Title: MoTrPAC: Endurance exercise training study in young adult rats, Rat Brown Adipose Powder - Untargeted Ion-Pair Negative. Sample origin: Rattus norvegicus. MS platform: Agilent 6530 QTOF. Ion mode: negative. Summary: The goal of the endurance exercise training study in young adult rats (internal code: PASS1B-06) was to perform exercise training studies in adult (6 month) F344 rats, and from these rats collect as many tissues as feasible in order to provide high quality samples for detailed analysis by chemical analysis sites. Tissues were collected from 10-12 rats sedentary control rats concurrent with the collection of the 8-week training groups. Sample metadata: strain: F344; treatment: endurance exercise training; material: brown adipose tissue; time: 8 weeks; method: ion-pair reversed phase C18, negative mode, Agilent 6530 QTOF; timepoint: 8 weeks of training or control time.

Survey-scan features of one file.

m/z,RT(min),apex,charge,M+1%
1051.557,13.46,9.7e3,1,68
1024.150,13.46,7.1e3,1,37
1136.534,13.46,6.5e3,1,63
596.287,13.46,6.0e3,-,-
671.040,13.46,4.8e3,-,-
523.007,13.46,4.1e3,-,-
783.050,13.46,4.0e3,-,-
833.050,13.46,3.7e3,-,-
458.239,13.46,3.6e3,-,-
813.047,13.46,3.4e3,1,61
855.052,13.46,3.4e3,-,-
831.053,13.46,3.3e3,-,-
847.055,13.46,3.1e3,-,-
632.029,13.46,3.0e3,-,-
481.010,13.46,2.8e3,-,-
600.023,13.46,2.6e3,-,-
762.040,13.46,2.5e3,-,-
877.059,13.46,2.4e3,-,-
578.032,13.46,2.4e3,-,-
529.065,13.46,2.3e3,-,-
618.032,13.46,2.1e3,-,-
939.171,13.47,1.1e4,1,38
1109.125,13.47,5.9e3,1,31
803.047,13.47,4.7e3,-,-
1194.103,13.47,4.2e3,-,-
591.022,13.47,3.9e3,-,-
515.019,13.47,3.8e3,-,-
621.027,13.47,3.8e3,-,-
825.052,13.47,3.6e3,-,-
859.054,13.47,3.1e3,-,-
688.038,13.47,2.9e3,-,-
892.211,13.47,2.8e3,-,-
489.009,13.47,2.5e3,-,-
556.010,13.47,2.1e3,-,-
669.025,13.49,6.3e3,-,-
709.035,13.49,5.9e3,-,-
555.354,13.49,5.8e3,1,31
651.027,13.49,5.7e3,1,44
743.040,13.49,5.6e3,1,56
675.035,13.49,5.6e3,-,-
729.037,13.49,5.5e3,-,-
661.031,13.49,5.4e3,-,-
725.039,13.49,5.1e3,-,-
605.016,13.49,5.0e3,-,-
611.023,13.49,4.8e3,-,-
809.046,13.49,4.5e3,-,-
735.042,13.49,4.4e3,-,-
627.028,13.49,4.3e3,-,-
583.021,13.49,4.1e3,1,59
819.049,13.49,4.0e3,-,-
567.019,13.49,3.8e3,-,-
827.044,13.49,3.8e3,-,-
849.057,13.49,3.5e3,-,-
835.051,13.49,3.4e3,-,-
853.054,13.49,3.2e3,-,-
861.057,13.49,3.0e3,-,-
863.056,13.49,2.7e3,-,-
871.056,13.49,2.6e3,-,-
895.058,13.49,2.4e3,-,-
624.041,13.49,2.4e3,-,-
576.031,13.49,2.2e3,-,-
713.032,13.51,6.3e3,-,-
693.035,13.51,6.0e3,-,-
741.040,13.51,5.6e3,-,-
753.043,13.51,5.5e3,-,-
739.039,13.51,5.5e3,-,-
717.038,13.51,4.5e3,-,-
579.020,13.51,4.3e3,-,-
635.022,13.51,4.3e3,-,-
547.017,13.51,3.8e3,-,-
575.018,13.51,3.7e3,-,-
545.017,13.51,3.5e3,-,-
664.031,13.51,3.3e3,-,-
867.055,13.51,3.0e3,-,-
794.053,13.51,2.8e3,-,-
642.037,13.51,2.7e3,-,-
891.068,13.51,2.3e3,1,47
889.068,13.51,2.1e3,-,-
552.026,13.51,2.0e3,-,-
719.035,13.52,5.4e3,-,-
631.026,13.52,5.2e3,-,-
707.036,13.52,5.1e3,-,-
643.030,13.52,5.1e3,-,-
755.043,13.52,5.0e3,-,-
647.035,13.52,4.7e3,1,56
687.039,13.52,4.7e3,-,-
659.033,13.52,4.6e3,-,-
771.044,13.52,4.6e3,-,-
623.030,13.52,4.6e3,-,-
801.047,13.52,4.5e3,-,-
799.050,13.52,3.8e3,-,-
807.052,13.52,3.8e3,-,-
817.052,13.52,3.8e3,-,-
829.055,13.52,3.5e3,1,51
684.038,13.52,3.4e3,-,-
529.014,13.52,3.1e3,-,-
650.030,13.52,2.9e3,-,-
672.038,13.52,2.8e3,-,-
732.040,13.52,2.7e3,-,-
733.038,13.54,6.4e3,-,-
681.028,13.54,5.4e3,1,55
679.035,13.54,5.3e3,-,-
703.040,13.54,5.2e3,1,56
723.039,13.54,5.1e3,-,-
655.026,13.54,5.1e3,-,-
763.039,13.54,4.7e3,-,-
821.049,13.54,3.9e3,-,-
646.034,13.54,3.6e3,-,-
839.048,13.54,3.4e3,-,-
571.021,13.54,3.2e3,-,-
748.049,13.54,2.8e3,-,-
455.008,13.54,2.3e3,-,-
590.026,13.54,2.2e3,-,-
570.019,13.54,2.1e3,-,-
974.162,13.54,2.1e3,-,-
715.037,13.56,6.0e3,1,49
695.032,13.56,5.6e3,-,-
791.043,13.56,5.5e3,-,-
637.025,13.56,5.2e3,1,50
773.043,13.56,4.9e3,1,58
581.020,13.56,4.7e3,1,45
629.031,13.56,4.7e3,-,-
749.045,13.56,4.5e3,-,-
737.042,13.56,4.3e3,-,-
667.027,13.56,4.2e3,-,-
607.022,13.56,4.1e3,1,47
795.046,13.56,3.9e3,-,-
573.017,13.56,3.9e3,-,-
549.279,13.56,3.6e3,-,-
541.007,13.56,3.4e3,-,-
719.234,13.56,3.2e3,-,-
843.055,13.56,3.2e3,-,-
694.045,13.56,3.2e3,-,-
634.258,13.56,3.1e3,-,-
804.210,13.56,3.1e3,-,-
766.049,13.56,3.0e3,-,-
692.044,13.56,3.0e3,-,-
543.016,13.56,2.8e3,1,53
487.012,13.56,2.5e3,-,-
686.039,13.56,2.5e3,-,-
714.048,13.56,2.5e3,-,-
610.031,13.56,2.3e3,-,-
889.187,13.56,2.2e3,-,-
848.062,13.56,2.0e3,-,-
727.031,13.57,6.1e3,1,51
761.042,13.57,5.5e3,-,-
687.026,13.57,5.0e3,-,-
737.041,13.57,4.9e3,-,-
731.035,13.57,4.9e3,-,-
559.017,13.57,3.6e3,-,-
853.062,13.57,3.5e3,-,-
553.018,13.57,3.5e3,-,-
708.042,13.57,3.4e3,-,-
672.046,13.57,3.2e3,-,-
658.043,13.57,3.1e3,-,-
521.013,13.57,3.0e3,-,-
662.037,13.57,3.0e3,-,-
784.058,13.57,2.9e3,-,-
628.033,13.57,2.8e3,-,-
616.029,13.57,2.8e3,-,-
612.034,13.57,2.7e3,-,-
800.054,13.57,2.6e3,-,-
810.051,13.57,2.4e3,-,-
602.026,13.57,2.2e3,-,-
510.130,13.59,1.0e4,1,21
673.034,13.59,5.7e3,1,56
757.041,13.59,5.3e3,1,58
641.033,13.59,4.9e3,-,-
671.031,13.59,4.8e3,-,-
797.049,13.59,4.1e3,1,58
726.047,13.59,3.4e3,-,-
833.060,13.59,3.4e3,-,-
501.006,13.59,3.2e3,-,-
740.047,13.59,3.1e3,-,-
648.028,13.59,3.0e3,-,-
640.039,13.59,2.6e3,-,-
836.053,13.59,2.3e3,-,-
532.112,13.61,8.2e3,1,28
787.047,13.61,6.5e3,1,48
727.036,13.61,5.6e3,1,57
617.086,13.61,5.2e3,-,-
665.033,13.61,5.1e3,-,-
721.040,13.61,4.9e3,-,-
657.031,13.61,4.8e3,-,-
625.031,13.61,4.6e3,-,-
781.044,13.61,4.1e3,-,-
724.045,13.61,3.4e3,-,-
668.036,13.61,2.7e3,-,-
873.058,13.61,2.7e3,1,75
822.056,13.61,2.4e3,-,-
618.024,13.61,2.4e3,-,-
844.060,13.61,2.2e3,-,-
691.035,13.62,5.3e3,-,-
677.031,13.62,5.2e3,1,56
751.040,13.62,5.1e3,1,65
765.043,13.62,5.0e3,-,-
777.040,13.62,4.7e3,1,55
699.034,13.62,4.5e3,1,62
585.015,13.62,3.9e3,1,44
595.016,13.62,3.8e3,-,-
811.051,13.62,3.7e3,-,-
738.047,13.62,3.6e3,-,-
644.032,13.62,3.0e3,-,-
630.035,13.62,3.0e3,-,-
714.036,13.62,3.0e3,-,-
736.049,13.62,2.7e3,-,-
634.029,13.62,2.7e3,-,-
824.056,13.62,2.6e3,-,-
606.028,13.62,2.5e3,-,-
527.009,13.62,2.5e3,-,-
622.033,13.62,2.3e3,-,-
683.034,13.64,5.9e3,-,-
697.037,13.64,5.8e3,-,-
701.032,13.64,5.6e3,1,53
745.035,13.64,5.6e3,1,57
711.036,13.64,5.3e3,1,62
769.046,13.64,4.8e3,-,-
767.045,13.64,4.3e3,-,-
557.014,13.64,3.3e3,-,-
676.042,13.64,3.1e3,-,-
804.053,13.64,2.9e3,-,-
762.050,13.64,2.7e3,-,-
754.049,13.64,2.6e3,-,-
832.061,13.64,2.4e3,-,-
854.058,13.64,2.2e3,-,-
696.381,13.64,2.1e3,-,-
826.786,13.66,1.1e4,-,-
996.741,13.66,8.4e3,-,-
1166.696,13.66,5.5e3,-,-
689.036,13.66,4.7e3,-,-
685.033,13.66,4.7e3,-,-
705.029,13.66,4.7e3,-,-
793.047,13.66,4.2e3,-,-
430.293,13.66,3.9e3,-,-
690.043,13.66,3.6e3,-,-
819.060,13.66,3.3e3,1,73
734.051,13.66,3.0e3,-,-
674.037,13.66,3.0e3,-,-
660.041,13.66,2.9e3,-,-
772.051,13.66,2.8e3,-,-
863.067,13.66,2.8e3,-,-
806.056,13.66,2.8e3,-,-
802.051,13.66,2.8e3,-,-
473.268,13.66,2.7e3,-,-
764.043,13.66,2.7e3,-,-
798.053,13.66,2.7e3,-,-
718.045,13.66,2.5e3,-,-
741.808,13.67,1.2e4,-,-
675.028,13.67,5.5e3,-,-
663.029,13.67,5.2e3,-,-
710.043,13.67,3.3e3,-,-
706.044,13.67,3.2e3,-,-
571.012,13.67,3.1e3,-,-
742.047,13.67,3.1e3,-,-
750.052,13.67,3.1e3,-,-
722.047,13.67,3.1e3,-,-
826.040,13.67,3.0e3,-,-
652.032,13.67,2.7e3,-,-
810.057,13.67,2.5e3,-,-
818.058,13.67,2.4e3,-,-
594.024,13.67,2.2e3,-,-
836.059,13.67,2.2e3,-,-
1081.719,13.69,7.8e3,-,-
362.159,13.69,6.2e3,-,-
783.054,13.69,4.2e3,-,-
359.185,13.69,3.9e3,-,-
760.046,13.69,3.2e3,-,-
786.054,13.69,3.0e3,-,-
792.050,13.69,3.0e3,-,-
770.048,13.69,2.9e3,-,-
549.012,13.69,2.7e3,-,-
459.092,13.69,2.7e3,-,-
756.047,13.69,2.7e3,-,-
776.047,13.69,2.6e3,-,-
816.056,13.69,2.6e3,-,-
696.038,13.71,3.1e3,-,-
680.041,13.71,3.1e3,-,-
1123.000,13.71,2.9e3,-,-
812.048,13.71,2.5e3,-,-
628.029,13.71,2.2e3,-,-
509.001,13.71,2.1e3,-,-
623.010,13.72,3.6e3,-,-
545.008,13.72,3.4e3,-,-
726.037,13.72,3.3e3,-,-
752.049,13.72,3.0e3,-,-
730.044,13.72,2.9e3,-,-
591.013,13.72,2.9e3,-,-
820.065,13.72,2.2e3,-,-
486.876,13.74,1.2e4,-,-
702.043,13.74,3.2e3,-,-
790.052,13.74,3.2e3,-,-
766.058,13.74,3.2e3,-,-
827.044,13.74,2.9e3,-,-
768.052,13.74,2.6e3,-,-
754.056,13.74,2.5e3,-,-
808.052,13.74,2.5e3,-,-
814.056,13.74,2.4e3,-,-
846.065,13.74,2.0e3,-,-
720.035,13.76,2.8e3,-,-
642.040,13.76,2.5e3,-,-
680.028,13.76,2.5e3,-,-
855.052,13.76,2.3e3,-,-
796.051,13.76,2.3e3,-,-
515.313,13.77,5.7e3,1,40
621.362,13.77,4.7e3,-,-
782.481,13.77,4.1e3,1,55
647.022,13.77,3.6e3,-,-
838.054,13.77,2.9e3,-,-
513.001,13.77,2.9e3,-,-
280.159,13.77,2.9e3,-,-
784.047,13.77,2.7e3,-,-
445.303,13.77,2.7e3,-,-
804.525,13.77,2.5e3,-,-
352.244,13.77,2.3e3,-,-
401.899,13.79,1.1e4,-,-
838.543,13.79,1.0e4,1,52
525.343,13.79,6.4e3,1,32
231.944,13.79,5.8e3,-,-
796.496,13.79,5.1e3,1,47
141.017,13.79,3.9e3,-,-
712.411,13.79,2.7e3,-,-
834.055,13.79,2.7e3,-,-
580.393,13.79,2.5e3,-,-
684.037,13.79,2.5e3,-,-
537.011,13.79,2.4e3,-,-
567.389,13.79,2.2e3,-,-
541.005,13.79,2.2e3,-,-
539.006,13.79,2.2e3,-,-
868.064,13.81,5.1e3,-,-
607.013,13.81,2.6e3,-,-
812.035,13.81,2.5e3,-,-
750.044,13.81,2.2e3,-,-
652.023,13.81,2.2e3,-,-
553.006,13.81,2.1e3,-,-
872.154,13.81,2.1e3,-,-
510.268,13.82,5.8e3,-,-
699.017,13.82,3.7e3,-,-
532.248,13.82,3.6e3,-,-
323.186,13.82,3.5e3,-,-
585.008,13.82,3.0e3,-,-
702.202,13.82,2.9e3,-,-
678.034,13.82,2.8e3,-,-
724.045,13.82,2.6e3,-,-
787.178,13.82,2.4e3,-,-
840.061,13.82,2.3e3,-,-
834.063,13.82,2.2e3,-,-
964.268,13.84,4.1e3,1,48
569.010,13.84,2.3e3,-,-
704.039,13.84,2.3e3,-,-
706.033,13.84,2.2e3,-,-
646.025,13.84,2.2e3,-,-
658.034,13.84,2.2e3,-,-
632.014,13.84,2.0e3,-,-
496.305,13.86,5.4e3,1,39
641.017,13.86,2.9e3,-,-
988.268,13.86,2.9e3,-,-
696.038,13.86,2.4e3,-,-
720.042,13.86,2.3e3,-,-
730.036,13.87,2.4e3,-,-
493.329,13.87,2.2e3,-,-
531.001,13.87,2.1e3,-,-
287.122,13.89,1.1e4,-,-
911.763,13.89,1.0e4,-,-
514.360,13.89,3.4e3,-,-
798.059,13.89,2.6e3,-,-
573.002,13.89,2.5e3,-,-
744.047,13.89,2.2e3,-,-
996.740,13.91,8.5e3,-,-
492.258,13.91,3.6e3,-,-
475.285,13.92,6.0e3,-,-
426.261,13.92,4.4e3,-,-
953.043,13.92,3.7e3,-,-
538.280,13.92,2.9e3,-,-
413.197,13.94,4.3e3,-,-
740.039,13.94,2.6e3,-,-
770.057,13.94,2.1e3,-,-
722.039,13.94,2.1e3,-,-
490.239,13.96,3.3e3,-,-
915.124,13.96,2.2e3,-,-
468.259,13.97,7.6e3,-,-
583.267,13.97,7.0e3,-,-
668.245,13.97,3.6e3,-,-
753.221,13.97,3.1e3,-,-
660.196,13.97,2.8e3,-,-
830.148,13.97,2.6e3,-,-
838.199,13.97,2.6e3,-,-
1093.124,13.97,2.2e3,-,-
411.250,13.99,9.4e3,-,-
467.286,13.99,2.9e3,-,-
404.277,14.01,6.1e3,-,-
401.336,14.01,3.4e3,-,-
920.241,14.01,3.4e3,-,-
1169.060,14.01,2.7e3,1,69
391.289,14.01,2.5e3,-,-
1135.057,14.01,2.3e3,-,-
131.945,14.01,2.2e3,-,-
536.281,14.02,8.1e3,-,-
558.265,14.02,4.7e3,-,-
484.276,14.02,3.4e3,-,-
472.260,14.02,2.6e3,-,-
